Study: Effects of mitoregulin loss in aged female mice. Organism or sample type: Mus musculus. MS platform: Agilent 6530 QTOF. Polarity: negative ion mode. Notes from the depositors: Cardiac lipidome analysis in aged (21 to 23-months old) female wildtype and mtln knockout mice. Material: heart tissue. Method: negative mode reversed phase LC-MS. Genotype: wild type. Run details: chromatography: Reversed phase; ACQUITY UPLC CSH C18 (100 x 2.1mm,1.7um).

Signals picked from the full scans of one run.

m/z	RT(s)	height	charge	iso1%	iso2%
197.8	44	5.2e3	-	-	-
195.8	44	4.2e3	-	-	-
160.8	44	1.0e3	-	-	-
162.8	44	9.4e2	-	-	-
371.0	45	5.4e2	-	-	-
357.1	45	2.0e3	-	-	-
228.1	45	1.5e3	-	-	-
279.0	45	1.4e3	-	-	-
368.1	45	7.5e2	-	-	-
113.0	46	1.8e4	1	2	-
380.1	46	2.5e3	-	-	-
302.1	46	2.1e3	-	-	-
304.1	46	6.4e2	-	-	-
277.1	46	5.6e2	-	-	-
124.0	47	2.6e4	1	4	5
391.1	47	6.0e2	-	-	-
130.1	48	6.6e3	-	-	-
145.1	48	4.0e3	1	12	-
211.0	48	3.9e3	-	-	-
214.0	48	9.6e2	-	-	-
243.1	48	9.3e2	-	-	-
267.1	48	8.5e2	-	-	-
192.0	48	8.0e2	-	-	-
206.1	48	7.7e2	-	-	-
312.1	48	4.9e3	1	15	-
356.1	48	3.3e3	1	19	-
134.0	48	1.9e3	-	-	-
198.0	48	1.6e3	-	-	-
129.0	48	1.5e3	-	-	-
213.0	48	1.1e3	-	-	-
266.1	48	7.9e2	-	-	-
135.0	48	5.4e2	-	-	-
169.0	49	2.0e3	-	-	-
283.0	49	1.0e3	-	-	-
218.1	49	7.8e2	-	-	-
205.0	49	6.7e2	-	-	-
346.2	50	3.4e3	1	21	-
189.1	50	2.0e3	-	-	-
342.1	50	7.0e2	-	-	-
188.1	50	5.5e2	-	-	-
956.6	50	5.3e2	-	-	-
187.0	52	8.7e2	-	-	-
343.1	52	9.6e2	1	32	-
131.1	52	9.5e2	-	-	-
214.1	52	7.0e2	-	-	-
163.0	53	4.8e3	1	12	-
325.1	53	2.7e3	1	21	13
179.1	53	1.0e3	-	-	-
219.1	53	8.3e2	-	-	-
179.0	54	1.0e3	-	-	-
162.0	60	7.5e2	-	-	-
203.1	62	1.2e4	1	14	-
339.1	67	3.0e3	1	24	12
379.1	67	1.3e3	-	-	-
516.1	67	7.1e2	-	-	-
173.1	67	6.3e2	-	-	-
295.1	68	6.9e2	-	-	-
242.2	69	1.5e4	-	-	-
297.1	69	7.1e3	1	20	-
388.2	69	1.6e3	1	31	-
351.1	69	1.2e3	1	23	-
261.1	69	9.9e2	-	-	-
424.2	69	6.6e2	-	-	-
835.4	70	8.1e2	1	58	-
302.1	70	5.7e2	-	-	-
469.4	70	1.3e3	1	32	-
269.1	70	7.1e2	-	-	-
353.1	70	6.1e2	-	-	-
309.2	71	2.2e3	1	25	-
270.2	71	1.2e3	-	-	-
243.2	72	2.1e3	1	15	-
293.2	72	4.2e3	1	20	-
513.2	72	8.2e2	1	36	-
449.2	73	6.3e3	1	26	-
365.1	73	3.0e3	1	23	-
451.2	73	2.4e3	1	24	14
353.1	73	6.6e2	-	-	-
459.2	74	3.2e4	1	24	5
265.1	75	4.4e3	1	15	15
235.2	75	1.1e3	-	-	-
295.2	75	7.6e2	-	-	-
239.1	75	5.6e2	-	-	-
297.1	75	3.1e3	1	20	10
475.2	76	1.4e3	-	-	-
431.2	77	7.1e2	-	-	-
333.1	79	6.8e2	-	-	-
377.3	84	8.4e2	-	-	-
349.1	84	5.4e2	-	-	-
293.1	86	6.7e3	1	20	-
311.2	89	5.5e3	1	22	9
549.3	89	1.1e3	1	28	-
126.9	96	1.0e4	-	-	-
471.3	97	5.9e2	-	-	-
501.1	99	1.2e3	1	32	-
577.1	99	1.1e3	1	29	-
482.4	99	6.6e2	-	-	-
629.0	101	7.8e2	-	-	-
481.4	102	2.0e3	-	-	-
498.4	102	1.1e3	1	36	-
563.3	103	8.7e3	1	27	5
325.2	105	2.2e3	1	24	-
303.2	105	1.4e3	-	-	-
316.7	106	9.6e2	-	-	-
612.3	107	2.8e3	1	32	-
233.2	107	5.3e2	-	-	-
271.2	108	7.2e2	-	-	-
524.3	111	2.2e3	1	39	-
588.3	114	1.1e3	-	-	-
564.3	118	3.0e3	1	31	-
552.3	121	1.3e3	-	-	-
339.2	127	9.6e2	-	-	-
621.3	139	6.7e2	1	46	-
585.3	140	5.6e3	1	40	9
540.3	143	3.5e4	1	22	4
301.2	146	1.4e3	1	32	-
347.2	146	1.2e4	1	25	10
452.3	147	1.5e3	1	22	-
337.1	147	5.8e2	-	-	-
486.3	153	2.9e3	-	-	-
299.3	153	8.7e2	-	-	-
485.3	155	9.9e3	-	-	-
573.4	155	8.1e3	1	26	7
566.3	156	1.9e3	1	38	-
473.3	168	5.3e3	1	30	-
390.3	173	7.3e2	-	-	-
461.3	184	8.1e2	1	47	-
301.2	201	1.2e3	-	-	-
489.3	205	8.7e2	1	35	-
451.2	209	5.3e2	-	-	-
568.4	210	6.4e4	1	24	5
1091.7	210	9.1e2	1	58	-
480.3	215	4.5e3	1	27	-
227.2	219	3.5e3	1	16	-
377.3	219	8.3e2	-	-	-
863.5	220	7.8e2	1	47	-
681.3	221	6.5e3	1	35	8
698.3	221	1.3e3	1	43	-
671.3	221	1.1e3	1	39	-
763.2	222	6.8e2	-	-	-
341.3	224	1.8e3	1	23	-
655.4	226	9.7e2	1	39	-
667.3	227	5.4e2	-	-	-
327.2	227	2.6e4	1	20	2
475.3	227	5.8e3	1	27	6
283.2	227	5.9e2	-	-	-
375.2	231	4.8e3	1	29	-
465.3	231	1.3e3	-	-	-
375.3	234	3.6e3	1	23	-
365.2	234	8.2e2	-	-	-
464.3	234	1.6e3	-	-	-
667.5	234	1.2e3	1	38	-
303.2	236	1.0e4	1	19	-
711.4	237	1.3e3	1	42	-
582.4	237	5.6e2	-	-	-
723.4	240	9.9e2	1	41	-
373.2	240	6.6e2	-	-	-
279.2	242	8.8e3	1	18	-
329.2	242	4.6e3	1	23	10
242.2	242	1.1e3	-	-	-
709.3	246	1.3e3	1	40	-
359.2	247	1.1e3	-	-	-
643.3	249	1.7e3	1	35	-
242.2	250	1.6e3	-	-	-
419.2	251	3.2e4	1	25	8
1091.5	251	5.4e2	-	-	-
329.2	252	1.0e3	-	-	-
669.3	255	1.5e3	1	32	-
387.2	258	5.5e2	-	-	-
449.2	261	7.9e2	1	42	-
419.2	263	1.3e4	1	26	7
739.4	263	4.8e3	1	37	9
581.3	263	7.5e2	-	-	-
481.2	263	5.9e2	-	-	-
384.3	264	1.1e3	1	30	-
674.5	264	8.5e2	1	45	-
465.3	264	1.7e4	1	28	9
657.5	264	1.4e3	1	45	-
477.3	264	9.0e2	-	-	-
505.3	264	6.4e2	-	-	-
447.3	265	1.0e3	-	-	-
491.4	265	5.3e2	-	-	-
255.2	266	3.4e4	1	15	2
126.9	266	1.8e4	-	-	-
377.3	266	4.4e3	1	28	10
325.2	266	1.4e3	-	-	-
311.2	266	1.4e3	-	-	-
511.5	266	1.3e3	-	-	-
113.0	266	1.1e3	-	-	-
540.3	266	1.1e3	1	30	-
339.2	266	9.6e2	1	32	-
297.2	266	7.0e2	-	-	-
459.2	266	6.2e2	-	-	-
242.2	266	5.9e2	-	-	-
587.5	266	5.3e2	-	-	-
301.2	266	9.5e2	-	-	-
124.0	266	8.4e2	-	-	-
331.3	267	2.7e3	1	24	-
613.5	268	1.9e3	1	44	-
739.4	270	4.2e3	1	33	9
281.2	271	7.7e3	1	20	-
1075.5	271	1.5e3	1	68	-
487.3	271	8.4e2	-	-	-
479.3	272	1.2e3	1	38	-
639.6	272	1.0e3	1	40	-
524.3	273	5.9e2	-	-	-
723.6	274	2.1e3	1	49	-
393.3	274	1.9e3	1	27	-
395.3	274	8.2e2	-	-	-
403.3	274	6.0e3	1	23	-
492.3	276	7.3e2	-	-	-
501.2	280	7.7e2	1	51	-
519.2	280	6.9e2	1	48	-
697.4	282	2.6e3	1	58	26
743.4	282	9.5e2	1	61	-
205.1	282	6.3e2	-	-	-
733.3	282	6.1e2	-	-	-
663.4	290	1.2e3	1	30	-
839.5	292	8.7e2	1	46	-
423.3	293	8.8e2	-	-	-
1059.5	296	1.3e3	1	60	24
815.5	296	5.6e2	-	-	-
412.3	303	1.6e4	1	25	4
402.3	303	9.6e2	-	-	-
479.2	304	3.0e3	1	39	-
481.2	304	1.6e3	1	33	-
887.5	304	5.3e2	1	79	-
443.2	305	3.1e5	1	33	13
489.3	305	4.4e3	1	37	-
982.7	305	2.4e3	1	63	-
905.8	310	2.8e3	1	55	-
1077.8	310	1.6e3	-	-	-
865.5	310	1.3e5	1	49	11
538.4	310	8.7e4	1	27	4
402.3	310	2.1e3	1	30	-
767.5	310	1.5e3	1	47	-
952.6	310	9.6e2	1	56	-
404.3	310	8.4e2	-	-	-
791.5	311	3.6e3	1	51	15
325.2	311	1.8e3	1	19	17
311.2	311	1.7e3	1	22	-
339.2	311	1.1e3	-	-	-
778.5	311	1.0e3	1	46	-
474.4	311	6.1e2	-	-	-
283.3	312	8.2e4	1	16	2
124.0	312	3.8e3	-	-	-
650.6	312	1.6e3	1	39	-
567.5	312	1.4e3	1	37	-
329.3	312	1.1e3	-	-	-
985.6	312	1.0e3	1	65	-
804.5	312	9.4e2	1	53	26
697.5	312	7.8e2	1	44	-
242.2	312	5.3e2	-	-	-
126.9	313	2.3e4	-	-	-
987.6	313	2.8e3	1	65	21
564.4	313	2.5e3	1	39	-
377.3	313	1.3e3	-	-	-
297.2	313	7.8e2	-	-	-
459.2	313	5.6e2	-	-	-
841.5	313	3.5e4	1	46	12
560.4	313	3.9e3	1	35	12
577.2	313	1.5e3	1	48	25
602.4	313	1.1e3	1	40	-
309.3	315	7.4e2	-	-	-
868.5	317	4.2e3	1	30	-
817.5	318	2.5e4	1	45	11
604.5	318	4.2e3	1	35	10
677.4	318	8.6e2	1	41	-
913.6	322	1.2e3	1	61	-
915.6	325	2.3e3	1	65	20
1043.5	325	1.0e3	1	62	-
580.3	325	7.6e2	-	-	-
793.5	328	1.1e3	1	49	-
691.4	329	3.6e3	1	40	-
867.5	330	1.5e3	1	50	24
843.5	330	5.9e2	1	56	-
819.5	331	8.2e2	1	57	-
517.3	332	1.5e4	1	40	21
769.5	333	3.4e3	1	47	12
1351.7	335	9.9e2	1	94	-
663.1	335	6.7e2	-	-	-
663.2	336	5.5e2	-	-	-
896.5	337	1.7e3	1	53	18
564.3	337	3.3e3	1	37	-
549.2	338	3.3e3	1	43	23
605.4	343	9.6e2	1	41	-
872.5	345	8.4e3	1	49	13
817.5	345	5.5e2	1	52	-
618.5	346	7.1e2	-	-	-
663.1	346	6.8e2	-	-	-
808.5	347	7.4e2	1	46	-
821.6	348	4.0e3	1	49	15
811.4	348	9.7e2	1	42	-
819.5	349	5.3e3	1	45	-
719.5	353	1.1e3	1	42	-
922.6	354	1.4e4	1	54	15
784.5	355	7.0e3	1	51	13
588.5	357	1.6e3	1	37	-
969.6	358	7.6e2	1	59	-
822.5	359	1.3e4	1	43	-
795.5	359	6.9e2	1	55	-
881.5	360	1.7e3	1	57	21
483.3	360	1.3e3	1	36	-
446.4	361	5.3e2	-	-	-
745.5	362	4.6e3	1	40	10
824.5	362	3.4e3	1	41	15
769.5	362	1.1e3	1	44	-
566.4	363	1.8e4	1	31	6
834.5	364	3.2e3	1	55	13
771.5	365	5.4e3	1	46	14
848.5	366	2.6e4	1	44	12
898.6	366	9.0e3	1	51	14
311.3	367	5.7e2	-	-	-
860.5	367	5.7e2	1	58	-
655.4	368	1.7e3	1	39	-
643.3	368	5.9e2	-	-	-
806.5	369	5.5e2	1	57	-
1335.7	369	5.4e2	1	76	-
924.6	369	3.5e3	1	60	19
908.6	369	1.2e3	1	55	-
734.5	370	1.8e3	1	50	-
798.5	370	1.2e3	1	40	-
857.5	371	3.3e3	1	47	14
793.5	373	3.0e3	1	48	19
874.6	374	3.6e5	1	52	12
768.5	374	1.8e3	1	51	15
942.5	374	6.9e2	1	55	-
790.5	375	8.3e2	1	48	-
1590.1	376	5.4e2	1	77	-
760.5	377	2.7e4	1	42	11
810.5	377	4.7e3	1	51	14
883.5	377	2.2e3	1	51	16
833.5	378	1.0e3	-	-	-
821.5	378	5.6e2	1	65	-
774.5	379	1.4e3	1	43	-
719.5	379	6.3e2	1	45	-
301.2	379	2.0e3	1	20	-
733.5	379	1.8e3	1	45	-
839.4	380	5.6e3	1	68	30
347.2	381	1.2e3	-	-	-
836.5	382	1.2e4	1	50	11
859.5	383	1.5e3	1	50	-
808.5	383	9.0e2	1	42	-
902.4	383	5.5e2	1	71	-
800.5	384	4.1e3	1	43	12
525.5	384	5.4e2	-	-	-
769.5	385	2.0e3	1	44	15
786.5	387	2.1e5	1	45	9
850.6	387	3.4e4	1	45	10
824.5	387	1.1e4	1	48	-
1574.0	387	2.4e3	1	91	-
900.6	387	2.0e3	1	60	19
834.6	387	1.2e3	1	56	-
1592.1	387	8.3e2	1	107	-
602.5	387	7.6e2	-	-	-
763.6	389	1.1e3	1	47	-
795.5	389	6.8e2	1	47	-
970.7	389	5.7e2	1	74	-
736.5	390	1.4e3	1	49	-
876.6	391	6.7e3	1	46	14
862.6	391	4.1e3	1	54	17
718.5	392	1.3e3	1	45	-
745.5	393	5.3e4	1	34	8
826.6	395	4.1e4	1	41	10
858.6	395	2.4e3	1	59	-
623.2	396	6.5e2	1	54	-
712.5	397	5.3e2	-	-	-
860.6	399	1.3e3	1	42	-
491.4	399	1.1e3	1	39	-
812.5	400	6.2e3	1	46	16
126.9	400	1.0e3	-	-	-
762.5	401	1.0e4	1	44	12
736.5	401	2.5e3	1	43	-
926.6	401	5.6e2	1	69	-
773.5	401	2.5e3	-	-	-
838.6	401	9.9e2	1	62	-
820.5	401	6.6e2	-	-	-
747.6	403	6.4e4	1	36	8
788.5	403	1.2e4	1	46	-
774.5	403	6.2e3	1	42	14
733.5	403	7.9e2	1	43	-
740.5	404	3.3e4	1	35	8
853.6	404	2.6e4	1	13	-
1553.1	404	3.1e3	1	107	-
849.6	404	1.2e3	-	-	-
1189.8	405	5.6e2	1	88	-
850.6	406	1.2e6	1	55	15
1656.1	406	7.7e4	1	106	-
915.6	407	1.3e3	1	54	-
855.6	408	5.6e2	-	-	-
918.5	409	6.6e2	-	-	-
750.5	409	2.9e3	-	-	-
1576.1	409	1.1e3	1	100	-
782.6	411	3.9e3	1	39	-
1682.1	411	3.0e3	1	105	-
954.7	411	2.1e3	1	62	27
1191.8	411	6.5e2	1	73	-
770.5	412	5.2e5	1	47	10
738.5	412	1.7e4	1	40	-
909.5	412	5.9e3	1	49	18
716.5	412	8.9e2	-	-	-
